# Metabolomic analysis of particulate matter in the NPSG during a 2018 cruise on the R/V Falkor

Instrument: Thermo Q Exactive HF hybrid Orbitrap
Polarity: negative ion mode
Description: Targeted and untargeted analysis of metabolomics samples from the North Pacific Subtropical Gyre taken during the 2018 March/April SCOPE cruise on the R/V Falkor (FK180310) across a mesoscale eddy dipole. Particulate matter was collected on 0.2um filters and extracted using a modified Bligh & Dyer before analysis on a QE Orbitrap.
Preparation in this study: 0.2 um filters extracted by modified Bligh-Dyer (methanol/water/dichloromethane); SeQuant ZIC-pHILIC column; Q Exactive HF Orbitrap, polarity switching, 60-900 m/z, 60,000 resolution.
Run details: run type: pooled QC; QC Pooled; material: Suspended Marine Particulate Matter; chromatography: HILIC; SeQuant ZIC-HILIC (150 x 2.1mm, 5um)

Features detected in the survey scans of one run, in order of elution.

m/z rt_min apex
60.870 10.66 5.2e5
346.057 10.66 9.2e4
60.967 10.67 5.2e5
172.957 10.67 3.1e5
60.979 10.67 1.1e5
122.035 10.69 2.5e5
186.025 10.69 2.1e5
102.055 10.69 1.7e5
208.949 10.69 1.1e5
61.036 10.70 2.7e5
128.034 10.72 2.4e5
116.928 10.72 1.2e5
117.055 10.72 9.4e4
333.156 10.73 8.9e4
185.118 10.76 9.6e4
111.044 10.76 8.9e4
65.997 10.78 2.1e5
83.049 10.78 1.2e5
168.005 10.78 1.1e5
273.135 10.79 1.6e5
99.019 10.79 1.5e5
317.055 10.81 2.6e5
189.040 10.81 2.6e5
61.004 10.81 1.7e5
245.103 10.81 1.3e5
61.010 10.82 1.6e5
111.019 10.82 1.0e5
136.051 10.85 5.1e5
66.009 10.85 3.0e5
110.035 10.85 2.7e5
138.066 10.85 1.9e5
124.051 10.85 1.9e5
111.055 10.85 1.6e5
121.040 10.85 1.5e5
94.913 10.85 1.3e5
216.089 10.85 1.2e5
210.078 10.85 8.5e4
61.017 10.87 6.2e5
158.008 10.87 1.4e5
61.114 10.88 5.7e5
60.870 10.88 5.6e5
61.017 10.90 3.7e5
333.156 10.90 1.2e5
117.003 10.90 1.1e5
130.040 10.91 5.3e5
120.056 10.91 4.6e5
105.045 10.91 4.6e5
118.040 10.91 4.6e5
171.067 10.91 4.5e5
121.051 10.91 4.5e5
133.051 10.91 3.2e5
90.009 10.91 3.2e5
134.035 10.91 3.0e5
189.077 10.91 2.6e5
61.027 10.91 2.5e5
144.056 10.91 2.2e5
160.051 10.91 2.1e5
177.077 10.91 2.0e5
172.062 10.91 1.7e5
119.024 10.91 1.5e5
148.051 10.93 4.7e5
92.024 10.93 4.0e5
157.051 10.93 3.4e5
122.035 10.93 3.0e5
147.067 10.93 2.1e5
198.078 10.93 1.7e5
96.056 10.93 1.4e5
111.044 10.93 8.5e4
152.035 10.94 1.1e5
352.147 10.96 1.8e5
227.441 10.96 1.5e5
217.108 10.96 1.2e5
99.019 10.96 1.1e5
241.108 10.96 8.8e4
123.901 10.98 5.3e5
73.028 10.98 4.8e5
375.119 10.98 1.8e5
60.974 10.98 1.7e5
149.962 10.98 1.5e5
157.086 10.98 1.2e5
203.056 10.98 1.1e5
135.982 10.99 1.1e5
117.055 10.99 8.6e4
132.029 11.01 2.4e5
94.963 11.01 9.8e4
60.870 11.02 4.9e5
93.008 11.02 2.3e5
108.019 11.02 1.6e5
202.073 11.02 1.2e5
72.008 11.02 9.2e4
289.130 11.05 1.7e5
97.065 11.05 1.6e5
185.154 11.07 9.5e4
273.135 11.08 1.5e5
114.019 11.08 1.4e5
245.103 11.08 9.6e4
155.071 11.10 8.7e4
191.056 11.13 5.5e5
339.905 11.13 3.9e5
61.027 11.13 2.0e5
